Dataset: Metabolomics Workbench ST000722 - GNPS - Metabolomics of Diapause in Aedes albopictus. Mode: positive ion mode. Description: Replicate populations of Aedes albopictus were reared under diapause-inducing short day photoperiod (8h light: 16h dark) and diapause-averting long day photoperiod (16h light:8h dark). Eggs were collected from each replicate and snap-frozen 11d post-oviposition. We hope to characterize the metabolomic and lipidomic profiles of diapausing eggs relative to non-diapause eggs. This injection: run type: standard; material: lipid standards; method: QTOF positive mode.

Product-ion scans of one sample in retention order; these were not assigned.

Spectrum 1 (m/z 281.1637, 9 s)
- 20-100%: 149.022 / 150.026 / 151.028 / 207.091 / 281.165
- 0-20%: 98.976 / 122.031 / 206.090 / 220.982

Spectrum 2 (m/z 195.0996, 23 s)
- 20-100%: 70.066 / 89.062 / 98.974 / 133.094 / 177.109
- 0-20%: 178.085

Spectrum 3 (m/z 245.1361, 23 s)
- 20-100%: 245.136
- 0-20%: 59.066 / 80.950 / 104.992 / 144.057 / 162.948 / 162.956 / 163.035 / 164.156 / 173.081 / 181.179 / 185.087 / 186.995 / 199.192 / 209.170 / 227.183

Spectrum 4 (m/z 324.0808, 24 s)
- 20-100%: 88.112 / 264.168
- 0-20%: 104.992 / 160.028 / 221.161 / 236.144 / 242.090 / 263.983 / 264.126 / 265.126 / 266.115 / 283.101 / 306.258

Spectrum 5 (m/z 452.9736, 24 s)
- 20-100%: 135.002 / 452.971
- 0-20%: 187.001 / 217.004 / 217.084 / 258.958 / 288.167 / 289.034 / 289.171 / 371.041

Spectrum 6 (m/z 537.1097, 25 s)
- 20-100%: 301.141
- 0-20%: 258.954 / 373.023 / 537.116

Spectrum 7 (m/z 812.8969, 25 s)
- 20-100%: 576.928 / 812.902
- 0-20%: 258.953 / 340.966 / 344.982 / 494.979

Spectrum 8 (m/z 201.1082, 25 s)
- 20-100%: 88.112 / 201.108
- 0-20%: 88.074 / 119.005 / 119.084 / 139.997 / 140.141 / 140.147 / 160.070 / 183.098

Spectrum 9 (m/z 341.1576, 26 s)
- 20-100%: 104.992 / 258.957 / 341.156
- 0-20%: 64.979 / 228.103 / 306.161 / 324.129

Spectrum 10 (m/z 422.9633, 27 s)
- 20-100%: 186.996 / 422.959
- 0-20%: 64.980 / 104.992 / 123.047 / 258.958

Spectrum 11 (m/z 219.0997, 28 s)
- 20-100%: 98.976 / 219.103
- 0-20%: 56.969 / 91.060 / 99.046 / 105.074 / 118.092 / 131.081 / 141.072 / 147.047 / 147.118 / 155.087 / 158.999 / 159.011 / 159.031 / 159.053 / 159.075 / 159.088 / 159.996 / 161.060 / 161.137 / 168.054 / 173.103 / 177.090 / 201.091 / 202.127 / 203.139 / 204.075

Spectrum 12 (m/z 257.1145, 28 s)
- 20-100%: 89.038 / 131.080 / 164.081 / 173.100 / 173.127 / 197.085 / 215.135 / 239.108 / 239.129
- 0-20%: 91.053

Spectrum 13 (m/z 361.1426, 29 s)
- 20-100%: 163.078 / 240.989 / 301.140 / 302.154 / 308.179 / 344.161
- 0-20%: 59.063 / 88.113 / 105.035 / 147.044 / 164.076 / 164.086 / 164.919 / 278.924 / 300.831 / 301.087 / 301.217 / 302.138 / 326.198 / 343.140 / 344.192

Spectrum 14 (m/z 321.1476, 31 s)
- 20-100%: 303.132 / 321.147
- 0-20%: 59.066 / 91.053 / 91.058 / 115.062 / 117.065 / 145.060 / 145.072 / 147.047 / 147.123 / 155.089 / 157.064 / 175.070 / 185.057 / 201.091 / 203.071 / 203.086 / 233.181 / 242.108 / 261.123 / 264.107 / 275.134 / 279.141 / 303.164 / 304.187

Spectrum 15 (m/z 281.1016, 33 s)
- 20-100%: 149.023 / 150.027 / 151.028 / 206.088 / 207.089
- 0-20%: 65.040 / 119.048 / 122.033 / 179.142 / 194.926 / 219.100 / 221.121 / 263.169 / 281.103

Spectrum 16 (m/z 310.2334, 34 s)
- 20-100%: 250.176 / 293.170 / 310.232
- 0-20%: 101.063 / 121.095 / 149.022 / 167.075 / 275.201 / 292.172 / 293.122 / 293.197

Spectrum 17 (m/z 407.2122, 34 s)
- 20-100%: 390.191 / 407.213
- 0-20%: 105.070 / 106.072 / 121.065 / 122.068 / 122.076 / 123.072 / 269.131 / 372.162 / 372.171 / 389.174 / 390.163

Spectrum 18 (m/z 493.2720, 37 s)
- 20-100%: 493.276
- 0-20%: 59.062 / 106.088 / 137.095 / 215.111 / 256.965 / 411.177 / 431.146 / 476.307

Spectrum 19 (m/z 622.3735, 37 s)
- 20-100%: 219.176 / 409.170 / 437.196
- 0-20%: 105.077 / 195.103 / 203.150 / 208.095 / 208.122 / 236.111 / 236.134 / 279.155 / 327.093 / 438.208 / 587.281

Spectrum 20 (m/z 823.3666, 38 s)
- 20-100%: 409.160 / 437.192 / 823.367

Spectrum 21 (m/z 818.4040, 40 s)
- 20-100%: 387.177 / 404.206 / 415.209 / 432.241 / 818.405
- 0-20%: 119.085 / 135.084 / 267.131 / 281.131

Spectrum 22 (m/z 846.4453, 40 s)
- 20-100%: 415.210 / 432.238 / 846.439
- 0-20%: 119.085 / 281.142

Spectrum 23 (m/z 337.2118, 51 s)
- 20-100%: 59.063
- 0-20%: 216.949 / 279.092

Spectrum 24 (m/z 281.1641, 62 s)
- 20-100%: 149.023 / 150.026 / 151.028 / 207.092 / 281.167
- 0-20%: 122.033 / 205.083 / 206.088

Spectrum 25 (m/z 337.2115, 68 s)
- 20-100%: 59.063
- 0-20%: 214.954 / 216.949 / 279.097 / 279.108

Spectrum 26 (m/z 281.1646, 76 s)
- 20-100%: 149.023 / 150.027 / 151.028 / 207.091 / 281.165
- 0-20%: 121.029 / 122.031 / 123.034 / 205.085 / 206.090 / 248.988 / 265.017

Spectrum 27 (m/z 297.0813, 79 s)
- 20-100%: 149.023 / 150.027 / 205.087 / 206.089 / 280.165 / 281.052
- 0-20%: 121.028 / 190.999 / 207.029 / 248.985 / 265.017 / 297.079

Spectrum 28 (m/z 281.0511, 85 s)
- 20-100%: 149.022 / 150.026 / 151.028 / 281.051
- 0-20%: 121.029 / 122.030 / 205.086 / 206.088 / 207.093 / 248.989 / 265.020

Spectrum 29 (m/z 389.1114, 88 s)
- 20-100%: 149.047 / 207.032 / 223.065 / 281.051 / 297.084
- 0-20%: 167.054 / 191.001 / 209.007 / 265.016 / 267.002 / 355.071 / 371.110 / 372.226 / 389.110

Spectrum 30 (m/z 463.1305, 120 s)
- 20-100%: 207.032 / 223.063 / 281.052 / 297.082 / 355.071 / 371.102 / 463.131
- 0-20%: 149.045 / 167.055 / 248.988 / 265.019 / 267.000 / 341.017 / 429.090 / 445.123

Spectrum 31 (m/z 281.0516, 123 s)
- 20-100%: 149.024 / 150.029 / 151.028 / 248.990 / 265.021 / 281.051
- 0-20%: 73.049 / 121.026 / 122.032 / 123.036 / 191.005 / 205.012 / 207.029 / 207.088 / 207.099

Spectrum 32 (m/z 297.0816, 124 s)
- 20-100%: 149.024 / 150.026 / 206.090 / 248.987 / 265.016 / 280.164 / 281.053
- 0-20%: 121.029 / 205.079 / 205.093 / 207.035 / 236.993 / 265.031

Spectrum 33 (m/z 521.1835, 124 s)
- 20-100%: 59.063 / 510.349 / 521.184
- 0-20%: 104.110 / 184.070 / 473.268 / 476.305

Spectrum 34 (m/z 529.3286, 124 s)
- 20-100%: 529.328
- 0-20%: 59.063 / 86.100 / 104.106 / 162.949 / 192.951 / 192.969 / 240.093 / 240.108 / 260.925 / 309.210 / 327.294 / 433.207 / 433.266 / 445.209 / 489.213 / 492.266 / 492.344 / 492.363 / 499.796 / 500.298 / 527.640

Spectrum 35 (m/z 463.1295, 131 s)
- 20-100%: 207.032 / 223.064 / 281.051 / 297.083 / 355.070 / 371.101 / 463.132
- 0-20%: 149.045 / 167.056 / 248.989 / 265.020 / 266.999 / 341.016 / 429.095 / 445.122

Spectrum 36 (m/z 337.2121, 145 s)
- 20-100%: 59.063 / 337.213
- 0-20%: 279.093

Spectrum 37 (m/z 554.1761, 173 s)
- 20-100%: 223.064 / 266.998 / 281.051 / 355.070 / 371.102 / 554.174
- 0-20%: 207.032 / 297.082 / 341.018 / 519.138 / 537.149

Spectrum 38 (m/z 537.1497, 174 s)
- 20-100%: 223.064 / 266.998 / 281.051 / 355.070 / 371.101
- 0-20%: 73.049 / 207.032 / 297.081 / 339.041 / 341.016 / 503.102 / 519.127

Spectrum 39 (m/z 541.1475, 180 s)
- 20-100%: 224.071 / 281.054 / 357.069 / 359.066 / 373.098 / 374.100 / 375.106 / 401.988 / 416.044 / 432.062 / 490.048 / 506.080 / 506.099 / 524.095
- 0-20%: 282.051 / 283.046 / 284.045 / 301.139 / 336.854 / 356.070 / 358.051 / 373.081 / 375.087 / 384.963 / 400.980 / 402.011 / 437.013 / 525.014

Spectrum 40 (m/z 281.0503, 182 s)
- 20-100%: 149.024 / 150.027 / 151.029 / 248.988 / 265.021 / 281.052
- 0-20%: 121.028 / 122.031 / 206.089 / 207.035 / 207.093

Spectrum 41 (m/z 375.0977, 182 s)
- 20-100%: 270.995 / 359.066 / 375.102
- 0-20%: 59.061 / 88.114 / 97.076 / 128.953 / 211.031 / 213.938 / 229.927 / 254.959 / 256.960 / 256.973 / 268.990 / 269.006 / 273.937 / 283.044 / 285.053 / 314.897 / 314.936 / 315.070 / 315.196 / 340.296 / 356.836 / 356.906 / 357.068 / 358.294

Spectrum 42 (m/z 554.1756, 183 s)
- 20-100%: 223.064 / 267.000 / 281.052 / 355.071 / 371.102 / 554.177
- 0-20%: 207.033 / 297.083 / 341.019 / 445.121 / 519.137 / 537.150

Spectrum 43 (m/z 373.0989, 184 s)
- 20-100%: 268.996 / 357.068 / 373.103
- 0-20%: 59.065 / 73.048 / 251.962 / 252.951 / 266.996 / 270.972 / 271.948 / 283.040 / 355.062

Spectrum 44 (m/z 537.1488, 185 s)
- 20-100%: 266.999 / 281.051 / 355.070 / 371.100
- 0-20%: 73.048 / 207.029 / 223.065 / 282.055 / 341.014 / 504.113

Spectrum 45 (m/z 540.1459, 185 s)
- 20-100%: 400.989 / 415.039 / 489.049 / 505.088 / 523.101 / 523.398 / 540.143
- 0-20%: 191.105 / 207.036 / 223.063 / 224.058 / 235.091 / 253.097 / 266.999 / 281.052 / 324.983 / 341.011 / 341.028 / 355.065 / 374.090 / 384.949 / 417.824 / 431.082 / 480.205 / 489.081 / 505.392 / 523.137

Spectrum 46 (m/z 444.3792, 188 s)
- 20-100%: 59.063 / 444.381
- 0-20%: 309.209 / 310.214 / 427.298

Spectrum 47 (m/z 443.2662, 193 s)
- 20-100%: 309.211 / 443.268
- 0-20%: 383.249

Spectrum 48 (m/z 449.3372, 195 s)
- 20-100%: 59.063 / 367.285 / 449.342
- 0-20%: 104.993 / 137.025 / 225.057 / 315.232 / 367.256 / 367.308 / 389.264

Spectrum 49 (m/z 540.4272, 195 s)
- 20-100%: 191.108 / 235.094 / 253.106 / 400.985 / 415.038 / 489.045 / 489.063 / 505.090 / 523.402 / 540.428
- 0-20%: 131.083 / 165.093 / 189.093 / 193.089 / 217.087 / 223.064 / 271.125 / 281.053 / 326.967 / 341.013 / 384.957 / 433.046 / 480.228 / 505.126 / 505.430 / 523.079 / 523.105 / 523.167

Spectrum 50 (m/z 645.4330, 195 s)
- 20-100%: 301.140
- 0-20%: 367.282 / 645.433

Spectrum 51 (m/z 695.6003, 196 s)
- 20-100%: 351.308 / 695.596
- 0-20%: 580.539
